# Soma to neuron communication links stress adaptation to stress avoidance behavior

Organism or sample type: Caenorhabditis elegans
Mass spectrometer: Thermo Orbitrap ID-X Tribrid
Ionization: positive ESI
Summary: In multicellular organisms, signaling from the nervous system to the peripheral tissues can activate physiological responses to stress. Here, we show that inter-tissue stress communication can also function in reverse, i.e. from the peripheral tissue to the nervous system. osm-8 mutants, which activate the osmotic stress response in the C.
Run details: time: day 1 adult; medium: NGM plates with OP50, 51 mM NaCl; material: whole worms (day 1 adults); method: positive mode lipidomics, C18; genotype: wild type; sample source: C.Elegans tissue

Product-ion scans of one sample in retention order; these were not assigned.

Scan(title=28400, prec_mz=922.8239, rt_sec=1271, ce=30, ions=[(102.1276,1000),(115.0936,88),(790.7731,100)])

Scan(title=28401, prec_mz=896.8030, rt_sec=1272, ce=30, ions=[(373.3518,804),(514.7132,753),(577.5544,1000),(592.5414,669),(743.3029,666)])

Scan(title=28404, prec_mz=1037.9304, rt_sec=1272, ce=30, ions=[(286.3388,836),(368.0285,1000)])

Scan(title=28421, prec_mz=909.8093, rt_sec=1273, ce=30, ions=[(102.1274,1000),(450.4210,406),(624.5071,634)])

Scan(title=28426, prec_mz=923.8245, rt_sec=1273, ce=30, ions=[(102.1276,1000),(147.2981,174),(523.8861,190),(879.3850,189)])

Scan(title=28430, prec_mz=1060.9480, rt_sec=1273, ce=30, ions=[(160.6931,1000),(361.7265,908),(413.0510,896),(812.2303,980)])

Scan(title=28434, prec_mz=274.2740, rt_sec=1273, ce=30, ions=[(50.4022,232),(68.1698,225),(75.0109,235),(89.3354,203),(97.9977,224),(150.4275,225),(274.2738,1000)])

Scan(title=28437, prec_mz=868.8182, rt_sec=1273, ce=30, ions=[(95.0857,462),(97.1015,525),(109.1008,768),(110.1029,352),(111.1166,363),(121.1017,495),(123.1179,367),(540.9491,367),(567.5242,814),(568.5319,534),(579.5280,1000),(580.5325,936),(581.5351,824),(608.5632,490)])

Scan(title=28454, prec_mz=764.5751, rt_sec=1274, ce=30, ions=[(102.1275,1000),(397.9781,47),(572.3447,40),(720.5049,46)])

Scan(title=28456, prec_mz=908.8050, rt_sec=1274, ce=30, ions=[(95.0850,751),(100.9758,977),(259.8886,599),(319.3656,649),(373.8220,579),(417.3699,584),(538.5325,628),(573.7595,586),(604.5458,703),(612.5049,772),(640.5402,1000)])

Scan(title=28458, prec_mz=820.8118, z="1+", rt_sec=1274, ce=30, ions=[(85.8266,866),(110.1065,961),(139.5039,1000),(364.4780,958),(429.3076,944),(454.9421,985)])

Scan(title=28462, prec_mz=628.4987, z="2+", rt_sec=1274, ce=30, ions=[(133.0860,1000),(166.9435,274),(177.1137,332),(204.7717,257),(415.2557,342),(436.2083,294),(530.5082,280),(874.7281,273)])

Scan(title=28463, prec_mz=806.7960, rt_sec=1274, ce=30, ions=[(184.0738,1000),(235.9285,455),(716.8949,423)])

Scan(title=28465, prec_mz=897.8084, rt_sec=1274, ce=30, ions=[(94.9496,456),(95.0855,561),(173.0495,482),(250.2530,864),(324.2795,469),(578.5651,727),(612.5071,1000)])

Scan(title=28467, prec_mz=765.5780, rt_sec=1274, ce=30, ions=[(102.1274,1000),(103.1311,128),(105.9133,80),(121.0018,81),(163.9379,83)])

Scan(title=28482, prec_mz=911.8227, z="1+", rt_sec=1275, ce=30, ions=[(97.1006,1000),(109.1014,725),(135.1165,670),(192.0869,650),(357.0835,676),(495.2595,705),(886.3252,740)])

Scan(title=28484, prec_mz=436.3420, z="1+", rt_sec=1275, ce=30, ions=[(89.0595,632),(133.0864,1000),(177.1122,296),(239.1490,501),(322.9245,260),(346.9176,293)])

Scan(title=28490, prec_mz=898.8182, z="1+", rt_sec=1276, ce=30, ions=[(95.0855,506),(97.1012,414),(109.1014,406),(111.1155,330),(121.1020,481),(454.7976,276),(603.5384,434),(617.5482,1000)])

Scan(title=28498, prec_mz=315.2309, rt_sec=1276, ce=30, ions=[(79.0156,259),(88.1120,1000),(99.6452,225),(210.9047,255)])

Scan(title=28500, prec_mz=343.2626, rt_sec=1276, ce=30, ions=[(102.1273,1000),(153.6469,189),(166.1307,220),(280.7505,215)])

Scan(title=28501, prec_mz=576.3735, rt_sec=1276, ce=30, ions=[(69.0698,1000),(71.4437,885),(91.4934,918),(94.9586,829),(97.6437,837)])

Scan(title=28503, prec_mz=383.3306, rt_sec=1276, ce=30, ions=[(52.4370,197),(57.3969,174),(60.0910,177),(61.1396,187),(143.8458,188),(162.4127,165),(191.6367,162),(376.5605,206),(383.3294,1000)])

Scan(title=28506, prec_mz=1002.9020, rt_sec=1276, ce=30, ions=[(199.8764,1000),(381.5695,937)])

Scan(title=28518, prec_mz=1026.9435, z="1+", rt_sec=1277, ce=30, ions=[(147.8811,909),(233.1520,958),(234.1965,1000),(491.1263,856)])

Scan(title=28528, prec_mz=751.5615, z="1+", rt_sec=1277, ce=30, ions=[(88.1119,1000),(89.1154,186),(94.9926,128),(217.0313,127),(308.8825,114),(377.0031,117)])

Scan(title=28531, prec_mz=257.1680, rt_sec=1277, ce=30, ions=[(64.9229,188),(175.0898,293),(257.1673,1000)])

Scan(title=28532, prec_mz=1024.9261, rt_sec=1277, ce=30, ions=[(236.4816,1000)])

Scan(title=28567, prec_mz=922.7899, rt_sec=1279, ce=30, ions=[(102.1277,221),(268.2424,111),(353.3036,247),(591.0512,103),(597.7815,94),(637.5189,336),(922.7871,1000)])

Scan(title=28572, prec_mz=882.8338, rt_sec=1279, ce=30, ions=[(95.0856,1000),(157.3834,547),(258.9007,473),(593.5421,588)])

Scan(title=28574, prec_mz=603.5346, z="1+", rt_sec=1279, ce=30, ions=[(67.0542,159),(69.0697,239),(81.0700,328),(83.0853,264),(95.0855,378),(97.1013,213),(109.1012,285),(135.1171,174),(149.1331,230),(155.1017,129),(248.7994,117),(603.5321,1000)])

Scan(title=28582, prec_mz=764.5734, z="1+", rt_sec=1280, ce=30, ions=[(102.1275,1000)])

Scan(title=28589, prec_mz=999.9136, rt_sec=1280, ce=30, ions=[(123.9233,702),(128.0498,808),(344.0883,854),(459.2531,937),(592.6774,1000)])

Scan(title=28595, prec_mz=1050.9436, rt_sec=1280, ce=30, ions=[(124.7584,926),(154.6880,838),(210.1989,1000)])

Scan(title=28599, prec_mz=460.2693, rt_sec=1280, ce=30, ions=[(81.0178,349),(88.1122,915),(100.0452,335),(119.0862,796),(159.0655,1000),(208.8254,391),(383.3187,769),(408.8129,374)])

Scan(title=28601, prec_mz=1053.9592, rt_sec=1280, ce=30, ions=[(136.8142,1000),(386.5118,943)])

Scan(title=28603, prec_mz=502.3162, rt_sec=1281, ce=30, ions=[(54.9164,114),(88.1119,1000),(102.1279,210),(381.2359,133)])

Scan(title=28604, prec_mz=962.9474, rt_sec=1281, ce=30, ions=[(102.1275,1000)])

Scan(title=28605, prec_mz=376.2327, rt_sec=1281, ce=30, ions=[(57.7572,743),(58.9869,701),(88.1120,1000),(122.2529,757),(134.8758,673),(136.6562,666),(141.6386,698),(231.6550,670)])

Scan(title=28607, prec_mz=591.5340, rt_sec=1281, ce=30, ions=[(63.9761,204),(67.0541,240),(71.0851,250),(81.0699,232),(95.0850,319),(97.1007,278),(109.1007,212),(185.2290,192),(224.1942,237),(432.4539,200),(433.9016,199),(448.6896,193),(591.5308,1000)])

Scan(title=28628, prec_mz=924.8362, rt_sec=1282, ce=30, ions=[(103.0495,752),(312.2646,697),(429.0513,753),(580.5836,792),(605.5896,1000),(774.6981,815)])

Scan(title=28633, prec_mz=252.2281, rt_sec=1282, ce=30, ions=[(88.1118,121),(102.1275,1000)])

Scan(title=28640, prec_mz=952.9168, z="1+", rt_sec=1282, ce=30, ions=[(102.1279,1000),(455.4456,527),(510.7997,395),(928.3781,505)])

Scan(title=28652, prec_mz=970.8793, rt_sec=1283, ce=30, ions=[(102.1273,788),(135.1160,529),(184.7813,460),(213.0741,406),(240.8177,430),(286.1851,438),(381.9608,552),(401.1343,400),(643.5780,530),(645.5770,565),(648.5950,729),(657.5867,1000),(671.6002,534)])

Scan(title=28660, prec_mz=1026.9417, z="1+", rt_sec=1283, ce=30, ions=[(119.1948,864),(146.1036,871),(147.5153,890),(181.5997,941),(402.2477,1000)])

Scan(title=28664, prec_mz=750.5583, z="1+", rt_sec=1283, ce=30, ions=[(88.1119,1000),(103.3481,54),(203.7848,46)])

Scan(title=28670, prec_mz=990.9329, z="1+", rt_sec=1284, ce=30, ions=[(170.1956,890),(421.4945,863),(553.5607,1000)])

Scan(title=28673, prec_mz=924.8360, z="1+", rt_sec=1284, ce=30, ions=[(97.1014,961),(101.1181,1000),(236.2101,948),(472.0490,909),(505.4797,958)])

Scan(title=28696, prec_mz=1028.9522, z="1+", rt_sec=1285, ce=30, ions=[(116.1438,1000),(141.0254,507),(302.7828,523),(922.1558,580)])

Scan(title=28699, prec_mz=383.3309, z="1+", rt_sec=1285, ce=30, ions=[(81.9922,160),(148.0401,152),(333.9537,184),(383.3303,1000)])

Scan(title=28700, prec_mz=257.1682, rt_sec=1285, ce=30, ions=[(169.2046,122),(212.1125,147),(257.1677,1000)])

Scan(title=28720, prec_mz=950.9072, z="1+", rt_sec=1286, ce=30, ions=[(102.1275,1000)])

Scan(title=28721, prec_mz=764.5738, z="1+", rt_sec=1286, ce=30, ions=[(102.1274,1000)])

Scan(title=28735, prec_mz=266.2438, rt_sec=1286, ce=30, ions=[(102.1275,1000)])

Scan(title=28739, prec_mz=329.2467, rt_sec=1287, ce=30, ions=[(88.1119,257),(102.1278,1000),(134.0922,131),(291.8018,158)])

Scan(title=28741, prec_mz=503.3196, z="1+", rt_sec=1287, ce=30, ions=[(88.1116,1000),(102.1274,229),(120.8700,233),(493.3939,220)])

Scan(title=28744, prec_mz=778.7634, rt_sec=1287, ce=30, ions=[(116.1433,703),(157.1812,287),(283.2653,485),(400.8523,260),(427.6566,251),(778.7675,1000)])

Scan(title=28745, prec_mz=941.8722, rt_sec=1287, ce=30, ions=[(109.8324,907),(120.2289,845),(243.0431,1000),(742.0137,998)])

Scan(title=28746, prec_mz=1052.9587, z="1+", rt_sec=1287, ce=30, ions=[(119.2654,850),(151.7258,812),(187.1226,808),(321.6135,1000),(405.9688,877)])

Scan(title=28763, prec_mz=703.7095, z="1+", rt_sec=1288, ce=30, ions=[(89.0596,1000),(108.9337,291),(133.0863,808),(391.4563,324),(444.0350,304)])

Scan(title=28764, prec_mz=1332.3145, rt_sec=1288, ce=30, ions=[(147.1173,89),(149.1314,62),(152.9480,47),(161.1320,98),(170.9380,46),(175.1487,63),(214.2334,44),(215.1794,49),(233.2230,64),(243.2109,45),(369.3513,1000),(848.5515,50)])

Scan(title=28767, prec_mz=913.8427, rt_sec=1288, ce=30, ions=[(168.9815,535),(591.5678,568),(613.5253,612),(614.5120,822),(617.5648,1000)])

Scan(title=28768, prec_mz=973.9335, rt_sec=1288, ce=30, ions=[(102.1273,1000),(444.6100,89),(618.5519,102)])

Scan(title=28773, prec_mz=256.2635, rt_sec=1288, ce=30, ions=[(73.6263,84),(82.0573,87),(247.0417,80),(256.2629,1000)])

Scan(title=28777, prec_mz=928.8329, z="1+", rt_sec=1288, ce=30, ions=[(180.1577,454),(542.8179,423),(615.5363,1000),(631.5610,696),(928.8418,610)])

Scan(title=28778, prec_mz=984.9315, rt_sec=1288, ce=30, ions=[(109.1018,676),(629.5469,794),(659.5889,673),(685.6174,1000),(687.6342,753)])

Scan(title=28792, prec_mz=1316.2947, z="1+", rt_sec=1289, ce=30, ions=[(369.3581,1000),(382.7502,644),(499.2155,758),(539.3317,614)])

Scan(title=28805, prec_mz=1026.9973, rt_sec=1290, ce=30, ions=[(122.5450,1000),(133.3892,745),(138.6015,806),(627.3696,868)])

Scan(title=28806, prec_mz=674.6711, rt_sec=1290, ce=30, ions=[(108.5086,463),(135.5073,524),(138.7866,548),(157.5464,487),(217.3071,542),(369.3517,1000),(438.5179,584),(603.5650,532)])

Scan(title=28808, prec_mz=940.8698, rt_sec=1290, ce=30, ions=[(111.0058,690),(122.6485,607),(228.3114,1000),(254.2342,660),(371.5682,730)])

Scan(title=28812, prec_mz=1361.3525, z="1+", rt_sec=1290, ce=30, ions=[(169.7998,989),(170.0384,1000),(234.8418,944),(383.7964,919)])

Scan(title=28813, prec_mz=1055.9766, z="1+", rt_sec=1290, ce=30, ions=[(205.4941,1000),(285.6412,956),(556.0460,996)])

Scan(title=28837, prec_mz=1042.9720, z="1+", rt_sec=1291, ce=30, ions=[(124.8632,768),(345.4155,1000),(402.4358,838)])

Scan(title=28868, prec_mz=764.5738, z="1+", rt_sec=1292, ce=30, ions=[(102.1275,1000)])

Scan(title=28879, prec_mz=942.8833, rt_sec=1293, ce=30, ions=[(109.1008,1000),(111.1166,828),(629.5511,867),(858.5880,966)])

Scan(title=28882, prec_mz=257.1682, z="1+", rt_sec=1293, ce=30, ions=[(88.1117,117),(175.0908,138),(257.1677,1000)])

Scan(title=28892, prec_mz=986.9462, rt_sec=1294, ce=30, ions=[(109.1013,779),(149.1329,480),(199.0181,434),(289.2469,513),(300.8267,482),(593.8233,457),(628.5315,553),(643.5662,732),(659.6011,762),(662.6157,1000),(663.6302,698),(673.6024,742),(687.6254,885),(924.0886,490)])

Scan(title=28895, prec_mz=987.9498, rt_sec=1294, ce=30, ions=[(105.8638,987),(108.1397,976),(111.1161,862),(191.0344,866),(236.9436,970),(383.2091,886),(463.1967,907),(500.5648,873),(687.1070,902),(688.6290,1000),(843.7285,911),(864.6084,941),(878.5021,935),(886.8292,872)])

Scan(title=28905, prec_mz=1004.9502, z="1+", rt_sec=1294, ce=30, ions=[(173.4616,902),(283.9789,1000),(643.1030,848)])

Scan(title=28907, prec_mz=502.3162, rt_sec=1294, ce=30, ions=[(74.8047,118),(88.1118,1000),(114.6729,131),(216.7623,121),(220.5096,126),(243.7845,115)])

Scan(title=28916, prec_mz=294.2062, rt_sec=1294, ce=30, ions=[(71.0641,616),(84.0238,671),(84.8895,632),(98.1269,684),(193.1222,1000),(244.8850,641)])

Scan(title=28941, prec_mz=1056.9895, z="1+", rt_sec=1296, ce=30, ions=[(363.6602,953),(606.7421,856),(625.5618,960),(1018.3947,1000)])

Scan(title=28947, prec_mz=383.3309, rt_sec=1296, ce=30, ions=[(63.0660,115),(71.0858,124),(247.2432,130),(358.1609,113),(383.3290,1000)])

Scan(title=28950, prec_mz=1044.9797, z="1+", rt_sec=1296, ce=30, ions=[(175.9011,1000),(241.9221,920),(323.9709,788),(404.0321,863),(935.9948,967)])

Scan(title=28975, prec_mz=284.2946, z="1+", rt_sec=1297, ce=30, ions=[(97.0140,104),(98.9449,113),(114.0166,101),(121.9745,99),(284.2953,1000)])

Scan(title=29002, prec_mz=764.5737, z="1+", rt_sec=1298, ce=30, ions=[(102.1275,1000)])

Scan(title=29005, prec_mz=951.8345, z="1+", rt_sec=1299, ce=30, ions=[(109.1008,30),(120.0790,26),(327.0319,28),(338.9745,28),(487.4525,25),(487.5554,24),(625.5154,40),(633.5762,28),(647.5847,29),(683.5975,46),(951.8347,1000)])

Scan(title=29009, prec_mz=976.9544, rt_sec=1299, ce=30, ions=[(102.1273,1000),(168.9936,203),(185.0090,197),(618.5524,253),(635.8683,227),(663.6178,286),(677.6471,297),(678.6578,209)])

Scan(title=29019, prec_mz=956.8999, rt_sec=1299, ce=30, ions=[(109.0317,1000),(118.0503,964),(189.3775,979),(569.1985,951)])

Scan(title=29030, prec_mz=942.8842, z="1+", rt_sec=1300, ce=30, ions=[(210.1842,506),(579.8641,595),(617.5837,752),(629.5786,770),(643.5676,1000)])

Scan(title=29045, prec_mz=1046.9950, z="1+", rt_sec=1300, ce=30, ions=[(128.5436,876),(138.5787,825),(146.9681,807),(247.2535,1000),(375.0265,891)])

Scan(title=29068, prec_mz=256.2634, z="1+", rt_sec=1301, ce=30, ions=[(194.0080,53),(256.2635,1000)])
